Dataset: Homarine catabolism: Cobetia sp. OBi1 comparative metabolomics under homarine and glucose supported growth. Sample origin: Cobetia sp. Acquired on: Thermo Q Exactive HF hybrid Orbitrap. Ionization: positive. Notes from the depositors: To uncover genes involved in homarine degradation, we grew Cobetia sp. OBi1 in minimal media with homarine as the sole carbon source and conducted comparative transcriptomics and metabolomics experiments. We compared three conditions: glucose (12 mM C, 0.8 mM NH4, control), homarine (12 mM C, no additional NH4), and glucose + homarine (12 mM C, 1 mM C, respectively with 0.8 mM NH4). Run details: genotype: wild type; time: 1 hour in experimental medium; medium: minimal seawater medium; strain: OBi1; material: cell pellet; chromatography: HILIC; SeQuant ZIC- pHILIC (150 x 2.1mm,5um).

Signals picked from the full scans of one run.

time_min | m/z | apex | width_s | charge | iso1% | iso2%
4.44 | 568.128 | 5.8e4 | 31 | - | - | -
4.44 | 199.181 | 2.2e4 | 50 | - | - | -
4.44 | 405.135 | 1.8e4 | 15 | - | - | -
4.44 | 134.096 | 1.7e4 | 20 | - | - | -
4.44 | 143.082 | 1.3e4 | 11 | - | - | -
4.44 | 394.353 | 1.1e4 | 97 | - | - | -
4.44 | 180.102 | 1.0e4 | 19 | - | - | -
4.44 | 205.082 | 9.6e3 | 9 | - | - | -
4.44 | 193.002 | 8.9e3 | 23 | - | - | -
4.46 | 277.199 | 3.2e4 | 288 | - | - | -
4.46 | 212.074 | 2.6e4 | 23 | - | - | -
4.46 | 102.067 | 2.2e4 | 20 | - | - | -
4.46 | 161.096 | 1.7e4 | 251 | - | - | -
4.46 | 382.150 | 1.5e4 | 31 | - | - | -
4.46 | 519.088 | 1.4e4 | 13 | - | - | -
4.46 | 128.143 | 1.3e4 | 49 | - | - | -
4.46 | 258.242 | 1.2e4 | 19 | - | - | -
4.46 | 171.186 | 1.1e4 | 13 | - | - | -
4.46 | 350.326 | 1.1e4 | 29 | - | - | -
4.46 | 210.058 | 1.0e4 | 16 | - | - | -
4.46 | 218.154 | 9.1e3 | 6 | - | - | -
4.46 | 246.170 | 8.9e3 | 17 | - | - | -
4.46 | 70.041 | 8.7e3 | 7 | - | - | -
4.46 | 164.136 | 7.9e3 | 21 | - | - | -
4.46 | 199.144 | 7.8e3 | 9 | - | - | -
4.47 | 128.071 | 2.8e4 | 84 | - | - | -
4.47 | 295.071 | 1.3e4 | 21 | - | - | -
4.47 | 127.123 | 1.2e4 | 7 | - | - | -
4.47 | 95.069 | 1.0e4 | 6 | - | - | -
4.47 | 117.066 | 9.9e3 | 55 | - | - | -
4.47 | 150.091 | 8.6e3 | 54 | - | - | -
4.47 | 83.258 | 8.2e3 | 7 | - | - | -
4.49 | 119.061 | 1.6e4 | 22 | - | - | -
4.49 | 112.112 | 1.2e4 | 31 | - | - | -
4.49 | 383.971 | 1.2e4 | 7 | - | - | -
4.49 | 85.040 | 1.2e4 | 7 | - | - | -
4.49 | 475.297 | 1.0e4 | 54 | - | - | -
4.49 | 468.389 | 9.7e3 | 11 | - | - | -
4.49 | 200.237 | 8.1e3 | 7 | - | - | -
4.51 | 290.086 | 2.9e4 | 28 | - | - | -
4.51 | 251.991 | 2.7e4 | 159 | - | - | -
4.51 | 377.146 | 2.5e4 | 44 | - | - | -
4.51 | 171.138 | 1.5e4 | 22 | - | - | -
4.51 | 95.050 | 1.2e4 | 91 | - | - | -
4.51 | 82.066 | 1.2e4 | 30 | - | - | -
4.53 | 518.085 | 8.4e4 | 33 | - | - | -
4.53 | 172.884 | 5.0e4 | 30 | - | - | -
4.53 | 112.087 | 3.8e4 | 78 | - | - | -
4.53 | 213.910 | 3.3e4 | 29 | - | - | -
4.53 | 384.157 | 3.0e4 | 27 | - | - | -
4.53 | 329.280 | 2.3e4 | 13 | - | - | -
4.53 | 254.937 | 1.4e4 | 16 | - | - | -
4.53 | 123.100 | 1.4e4 | 18 | - | - | -
4.53 | 121.101 | 1.4e4 | 25 | - | - | -
4.53 | 444.867 | 1.3e4 | 21 | - | - | -
4.53 | 452.394 | 9.8e3 | 10 | - | - | -
4.53 | 82.865 | 8.6e3 | 32 | - | - | -
4.53 | 422.494 | 8.2e3 | 17 | - | - | -
4.54 | 170.060 | 3.9e4 | 22 | - | - | -
4.54 | 523.070 | 3.8e4 | 32 | - | - | -
4.54 | 125.082 | 3.6e4 | 24 | - | - | -
4.54 | 576.137 | 2.9e4 | 33 | - | - | -
4.54 | 266.967 | 2.9e4 | 30 | - | - | -
4.54 | 269.248 | 2.7e4 | 29 | - | - | -
4.54 | 217.118 | 2.1e4 | 33 | - | - | -
4.54 | 226.160 | 2.0e4 | 22 | - | - | -
4.54 | 372.078 | 1.9e4 | 33 | - | - | -
4.54 | 438.379 | 1.6e4 | 20 | - | - | -
4.54 | 482.405 | 1.5e4 | 13 | - | - | -
4.54 | 371.327 | 1.3e4 | 16 | - | - | -
4.54 | 126.055 | 1.3e4 | 22 | - | - | -
4.54 | 267.780 | 1.2e4 | 18 | - | - | -
4.54 | 183.149 | 1.2e4 | 12 | - | - | -
4.54 | 245.096 | 1.0e4 | 20 | - | - | -
4.54 | 113.060 | 7.9e3 | 6 | - | - | -
4.56 | 230.140 | 2.0e4 | 154 | - | - | -
4.56 | 785.180 | 1.9e4 | 17 | - | - | -
4.56 | 68.050 | 1.6e4 | 23 | - | - | -
4.57 | 114.066 | 1.2e4 | 31 | - | - | -
4.57 | 234.919 | 9.5e3 | 7 | - | - | -
4.59 | 134.090 | 2.1e4 | 20 | - | - | -
4.59 | 199.049 | 1.1e4 | 5 | - | - | -
4.59 | 136.102 | 1.1e4 | 12 | - | - | -
4.61 | 84.058 | 6.5e4 | 268 | - | - | -
4.61 | 271.112 | 3.0e4 | 25 | - | - | -
4.61 | 227.043 | 1.9e4 | 21 | - | - | -
4.61 | 265.104 | 1.8e4 | 35 | - | - | -
4.61 | 481.187 | 1.3e4 | 19 | - | - | -
4.61 | 101.108 | 1.3e4 | 20 | - | - | -
4.61 | 135.067 | 1.3e4 | 7 | - | - | -
4.61 | 136.473 | 1.2e4 | 8 | - | - | -
4.61 | 493.327 | 1.1e4 | 22 | - | - | -
4.62 | 343.296 | 3.1e4 | 36 | - | - | -
4.62 | 223.977 | 2.7e4 | 208 | - | - | -
4.62 | 242.100 | 1.9e4 | 45 | - | - | -
4.62 | 108.069 | 1.4e4 | 92 | - | - | -
4.62 | 581.122 | 1.4e4 | 25 | - | - | -
4.62 | 243.207 | 1.2e4 | 127 | - | - | -
4.62 | 266.089 | 9.9e3 | 8 | - | - | -
4.62 | 67.644 | 9.9e3 | 20 | - | - | -
4.64 | 100.051 | 1.0e4 | 160 | - | - | -
4.64 | 115.076 | 9.2e3 | 8 | - | - | -
4.65 | 162.076 | 8.4e4 | 52 | - | - | -
4.65 | 237.911 | 3.8e4 | 35 | - | - | -
4.65 | 313.143 | 2.4e4 | 105 | - | - | -
4.65 | 208.170 | 1.8e4 | 7 | - | - | -
4.65 | 519.088 | 1.8e4 | 12 | - | - | -
4.65 | 273.253 | 1.6e4 | 40 | - | - | -
4.65 | 271.920 | 1.4e4 | 12 | - | - | -
4.65 | 67.042 | 1.4e4 | 55 | - | - | -
4.65 | 268.430 | 1.3e4 | 17 | - | - | -
4.65 | 260.150 | 1.3e4 | 23 | - | - | -
4.65 | 122.060 | 1.3e4 | 34 | - | - | -
4.65 | 276.098 | 1.2e4 | 12 | - | - | -
4.65 | 195.088 | 1.2e4 | 5 | - | - | -
4.65 | 213.093 | 1.1e4 | 17 | - | - | -
4.67 | 181.102 | 6.1e4 | 34 | - | - | -
4.67 | 346.081 | 1.7e4 | 27 | - | - | -
4.67 | 189.020 | 1.4e4 | 31 | - | - | -
4.69 | 105.043 | 9.5e4 | 64 | - | - | -
4.69 | 472.037 | 2.1e4 | 30 | - | - | -
4.69 | 84.045 | 1.8e4 | 12 | - | - | -
4.69 | 461.181 | 1.6e4 | 25 | - | - | -
4.69 | 790.166 | 1.6e4 | 23 | - | - | -
4.69 | 154.134 | 1.3e4 | 27 | - | - | -
4.69 | 90.055 | 8.1e3 | 12 | - | - | -
4.70 | 60.058 | 4.1e4 | 21 | - | - | -
4.70 | 357.967 | 3.2e4 | 44 | - | - | -
4.70 | 480.195 | 2.8e4 | 27 | - | - | -
4.70 | 540.066 | 2.6e4 | 18 | - | - | -
4.70 | 66.035 | 2.2e4 | 16 | - | - | -
4.70 | 182.074 | 1.8e4 | 19 | - | - | -
4.70 | 165.139 | 1.5e4 | 32 | - | - | -
4.70 | 94.045 | 1.5e4 | 22 | - | - | -
4.70 | 251.223 | 1.3e4 | 41 | - | - | -
4.70 | 128.107 | 1.3e4 | 7 | - | - | -
4.70 | 168.123 | 1.3e4 | 5 | - | - | -
4.70 | 165.114 | 1.1e4 | 43 | - | - | -
4.70 | 108.057 | 1.0e4 | 8 | - | - | -
4.72 | 93.041 | 3.2e4 | 304 | - | - | -
4.72 | 151.092 | 1.5e4 | 32 | - | - | -
4.73 | 84.056 | 2.9e4 | 30 | - | - | -
4.73 | 439.101 | 1.4e4 | 57 | - | - | -
4.73 | 716.522 | 1.3e4 | 21 | - | - | -
4.73 | 202.107 | 1.2e4 | 53 | - | - | -
4.73 | 239.150 | 9.1e3 | 6 | - | - | -
4.75 | 135.097 | 6.5e4 | 30 | - | - | -
4.75 | 109.051 | 4.9e4 | 19 | - | - | -
4.75 | 123.024 | 4.1e4 | 22 | - | - | -
4.75 | 71.069 | 1.5e4 | 38 | - | - | -
4.75 | 113.039 | 1.5e4 | 19 | - | - | -
4.75 | 151.087 | 1.3e4 | 36 | - | - | -
4.77 | 177.088 | 8.2e4 | 17 | - | - | -
4.77 | 484.177 | 5.6e4 | 29 | - | - | -
4.77 | 247.166 | 2.5e4 | 38 | - | - | -
4.77 | 107.967 | 2.0e4 | 24 | - | - | -
4.77 | 374.193 | 2.0e4 | 25 | - | - | -
4.77 | 368.097 | 2.0e4 | 24 | - | - | -
4.77 | 250.942 | 1.8e4 | 25 | - | - | -
4.77 | 294.951 | 1.7e4 | 44 | - | - | -
4.77 | 123.040 | 1.6e4 | 26 | - | - | -
4.77 | 68.050 | 1.5e4 | 16 | - | - | -
4.77 | 226.160 | 1.5e4 | 7 | - | - | -
4.77 | 135.914 | 1.2e4 | 8 | - | - | -
4.77 | 185.165 | 1.2e4 | 10 | - | - | -
4.77 | 117.139 | 1.1e4 | 11 | - | - | -
4.79 | 398.994 | 6.9e4 | 49 | - | - | -
4.79 | 164.050 | 2.3e4 | 20 | - | - | -
4.79 | 135.978 | 1.9e4 | 8 | - | - | -
4.79 | 137.046 | 1.9e4 | 24 | - | - | -
4.79 | 207.124 | 1.7e4 | 82 | - | - | -
4.79 | 321.166 | 1.7e4 | 5 | - | - | -
4.79 | 140.143 | 1.3e4 | 7 | - | - | -
4.79 | 100.040 | 9.7e3 | 7 | - | - | -
4.80 | 61.040 | 6.0e4 | 68 | - | - | -
4.80 | 444.096 | 4.1e4 | 25 | - | - | -
4.80 | 135.650 | 3.6e4 | 11 | - | - | -
4.80 | 526.082 | 2.2e4 | 21 | - | - | -
4.80 | 450.055 | 1.9e4 | 33 | - | - | -
4.80 | 473.397 | 1.9e4 | 28 | - | - | -
4.80 | 399.972 | 1.6e4 | 27 | - | - | -
4.80 | 318.191 | 1.6e4 | 7 | - | - | -
4.80 | 313.175 | 1.4e4 | 27 | - | - | -
4.80 | 134.096 | 1.3e4 | 12 | - | - | -
4.80 | 139.095 | 1.1e4 | 30 | - | - | -
4.82 | 411.989 | 6.5e4 | 49 | - | - | -
4.82 | 239.010 | 4.4e4 | 22 | - | - | -
4.82 | 94.040 | 3.7e4 | 22 | - | - | -
4.82 | 109.076 | 2.3e4 | 217 | - | - | -
4.82 | 387.046 | 2.1e4 | 18 | - | - | -
4.82 | 473.111 | 1.8e4 | 17 | - | - | -
4.82 | 158.137 | 1.8e4 | 20 | - | - | -
4.82 | 135.054 | 1.7e4 | 20 | - | - | -
4.82 | 85.068 | 1.3e4 | 29 | - | - | -
4.82 | 241.060 | 1.3e4 | 24 | - | - | -
4.82 | 111.081 | 1.2e4 | 18 | - | - | -
4.82 | 371.327 | 1.2e4 | 11 | - | - | -
4.82 | 213.093 | 1.1e4 | 14 | - | - | -
4.82 | 136.021 | 1.1e4 | 10 | - | - | -
4.82 | 95.050 | 1.1e4 | 16 | - | - | -
